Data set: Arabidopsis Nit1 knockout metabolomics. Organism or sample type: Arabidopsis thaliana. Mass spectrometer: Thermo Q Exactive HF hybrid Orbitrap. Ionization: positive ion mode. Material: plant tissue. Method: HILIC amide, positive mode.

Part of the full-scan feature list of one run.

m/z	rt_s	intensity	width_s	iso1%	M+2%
364.1659	63	2.1e6	2	16	-
183.1019	63	2.1e6	2	-	-
203.0818	63	1.8e6	2	-	-
222.0785	63	9.5e5	2	-	-
220.1084	63	8.4e5	2	-	-
158.0814	63	6.0e5	2	-	-
200.1651	64	4.4e6	2	-	-
236.0931	64	3.9e6	3	-	-
190.1263	64	2.0e6	1	16	-
426.3585	64	7.4e5	2	-	-
332.1399	64	7.1e5	2	-	-
235.1368	64	3.0e6	2	-	-
372.3478	64	1.7e6	2	-	-
205.6653	65	2.2e6	2	-	-
198.6777	65	2.2e6	2	-	-
200.5851	65	1.2e6	2	-	-
93.0701	65	1.0e6	3	-	-
425.2273	65	4.8e6	2	23	-
118.0653	65	2.8e6	20	-	-
187.1025	65	2.7e6	2	-	-
63.9984	65	1.7e6	4	-	-
96.0810	65	1.5e6	2	-	-
121.1013	65	1.3e6	3	-	-
91.0544	65	1.2e6	2	-	-
199.7463	65	1.2e6	2	-	-
204.5487	65	1.1e6	2	-	-
82.0654	65	8.7e5	2	-	-
63.9973	65	8.2e5	4	-	-
69.0704	65	7.3e5	2	-	-
202.9209	65	2.7e6	2	-	-
201.3362	65	2.7e6	2	-	-
251.1859	65	2.4e6	2	-	-
198.6819	65	2.1e6	2	-	-
205.6607	65	1.9e6	2	-	-
260.1795	65	1.4e6	3	-	-
203.6853	66	1.4e6	2	-	-
192.0513	66	3.8e6	2	-	-
130.0653	66	2.1e6	3	-	-
135.1017	66	8.6e5	2	-	-
233.1686	67	5.1e6	2	-	-
210.0927	67	4.9e6	2	-	-
189.1100	67	4.0e6	2	-	-
119.0527	67	2.5e6	2	-	-
131.0606	67	2.3e6	2	-	-
179.0351	67	1.7e6	2	-	-
115.0408	67	1.5e6	2	-	-
116.0332	67	1.5e6	2	-	-
71.9905	67	1.0e6	2	-	-
173.0713	67	8.6e5	2	-	-
246.1638	67	8.3e5	5	-	-
125.1157	67	8.2e5	2	-	-
361.1121	67	8.1e5	1	-	-
111.0918	67	8.0e5	6	-	-
107.0857	67	5.9e5	1	-	-
172.1335	67	3.1e6	3	-	-
164.0201	67	2.7e6	2	-	-
607.2924	67	2.4e6	2	33	-
390.1674	67	1.6e6	2	-	-
145.0684	67	1.1e6	2	-	-
430.0985	67	1.0e6	2	-	-
94.0653	68	1.4e6	2	-	-
420.1782	68	1.1e6	2	-	-
332.1398	68	9.6e5	3	-	-
229.0664	68	7.1e5	2	-	-
186.1493	68	6.1e5	2	-	-
80.0496	68	5.3e6	2	6	-
180.0691	68	2.6e6	2	-	-
203.0819	68	2.4e6	2	-	-
321.1128	68	1.2e6	1	-	-
364.1153	68	8.7e5	2	-	-
114.0915	68	6.9e5	5	-	-
111.1170	68	6.7e5	2	-	-
364.1662	69	1.7e6	2	-	-
159.1130	69	1.0e6	2	-	-
144.0481	69	8.9e5	2	-	-
300.1137	69	6.3e5	2	-	-
74.0965	69	6.0e5	5	-	-
87.0265	69	2.1e6	2	-	-
110.0966	69	2.0e6	2	-	-
196.0771	69	1.8e6	2	-	-
212.0510	69	1.4e6	2	-	-
175.0945	69	1.3e6	2	-	-
219.1529	69	1.2e6	3	-	-
83.0493	69	6.6e5	2	-	-
77.0390	69	6.1e5	4	-	-
304.1449	70	3.4e6	2	19	-
130.0653	70	2.2e6	2	11	-
217.0974	70	1.6e6	2	-	-
158.1178	70	1.2e6	3	-	-
372.1112	70	8.5e5	2	-	-
177.0943	70	3.4e6	2	9	-
193.1437	70	2.7e6	2	-	-
170.1178	70	2.5e6	4	9	-
193.0896	70	2.1e6	2	-	-
138.1126	70	1.6e6	2	-	-
188.1283	70	1.1e6	5	-	-
210.1704	70	7.0e5	2	-	-
89.0598	70	6.0e5	2	-	-
117.0370	70	4.6e6	1	-	-
216.1961	70	3.9e6	2	12	-
559.1930	70	1.3e6	2	-	-
244.1911	70	6.6e5	2	-	-
542.1660	70	6.5e5	2	-	-
97.0762	71	7.7e5	2	-	-
160.6384	71	1.2e6	2	-	-
159.5229	71	1.1e6	2	-	-
146.9805	71	1.1e6	6	-	-
122.0966	71	8.5e5	7	-	-
69.0702	71	7.6e5	1	-	-
233.1683	71	6.3e5	1	-	-
236.1320	71	6.1e5	2	-	-
236.0742	71	6.0e5	4	-	-
115.0578	72	4.4e6	2	-	-
319.1513	72	4.3e6	2	-	-
177.1057	72	3.5e6	2	-	-
143.0527	72	2.5e6	2	-	-
195.1241	72	2.4e6	2	-	-
161.0761	72	2.3e6	2	-	-
112.0758	72	1.8e6	2	-	-
293.0814	72	1.2e6	2	-	-
95.0492	72	1.1e6	2	-	-
341.1335	72	7.7e5	2	-	-
65.0059	72	7.6e5	2	-	-
157.6569	72	6.8e5	2	-	-
83.0605	72	6.2e5	5	-	-
162.5578	72	6.2e5	2	-	-
145.0556	72	6.0e5	2	-	-
154.1230	72	5.7e5	2	-	-
88.0759	72	4.8e6	6	-	-
126.0916	72	1.4e6	2	-	-
119.0527	72	1.4e6	2	-	-
275.1252	72	1.4e6	2	-	-
430.0985	72	1.3e6	2	-	-
158.0966	72	4.0e6	3	-	-
123.1170	72	6.3e5	3	-	-
65.0059	73	2.4e6	1	-	-
259.0484	73	1.5e6	2	-	-
313.1019	73	1.4e6	2	-	-
243.0745	73	1.0e6	1	-	-
104.0166	73	1.0e6	2	-	-
146.5491	74	2.9e6	2	-	-
145.5803	74	2.8e6	2	-	-
62.9904	74	1.2e6	2	-	-
130.0368	74	8.7e5	2	-	-
63.9983	74	4.3e6	3	-	-
82.0652	74	4.0e6	3	-	-
85.0108	74	2.9e6	2	-	-
117.0370	74	2.4e6	3	-	-
146.5519	74	2.1e6	2	-	-
81.0336	74	2.0e6	3	-	-
145.5778	74	2.0e6	3	-	-
447.3471	74	1.4e6	2	-	-
219.1053	74	1.4e6	2	-	-
150.0585	74	1.1e6	3	-	-
63.9971	74	6.6e5	3	-	-
70.0653	74	6.5e5	4	-	-
75.0265	74	2.2e6	3	-	-
145.1195	74	1.6e6	2	-	-
149.0744	75	1.8e6	3	-	-
320.1423	75	4.3e6	2	-	-
158.0602	76	3.5e6	2	-	-
243.0535	76	2.0e6	2	-	-
465.1658	76	1.7e6	2	-	-
227.0794	76	9.1e5	2	-	-
529.1827	76	4.6e6	3	30	-
188.0709	76	2.2e6	2	-	-
206.0950	76	1.6e6	2	-	-
250.1553	76	1.6e6	2	-	-
350.1528	76	8.2e5	3	-	-
797.5168	76	6.6e5	2	-	-
615.4565	76	6.1e5	1	-	-
613.4835	76	2.0e6	2	47	-
266.1731	76	1.2e6	2	-	-
512.1555	76	1.2e6	1	-	-
768.5618	76	1.1e6	2	-	-
282.1471	76	1.0e6	2	-	-
234.1162	76	9.9e5	2	-	-
334.1047	77	4.5e6	3	15	-
380.1102	77	1.1e6	2	-	-
208.1698	77	7.3e5	2	-	-
61.0465	77	6.6e5	2	-	-
335.2586	77	1.6e6	3	21	-
84.9459	77	1.6e6	2	-	-
307.2272	77	1.4e6	2	-	-
138.0551	77	1.0e6	2	-	-
337.1119	77	7.5e5	2	-	-
85.0574	77	7.2e5	2	-	-
84.9476	77	6.6e5	3	-	-
637.4692	77	6.1e5	2	-	-
166.0501	78	6.9e5	2	-	-
785.4608	78	3.4e6	2	49	21
364.1153	78	2.9e6	2	20	10
227.1758	78	2.5e6	2	11	-
769.4868	78	2.1e6	3	45	-
259.1479	78	1.6e6	2	15	-
92.0371	78	1.3e6	7	-	-
74.0602	78	6.4e5	3	-	-
218.1213	79	1.5e6	2	-	-
542.1663	79	1.0e6	2	31	-
246.1704	79	8.4e5	2	-	-
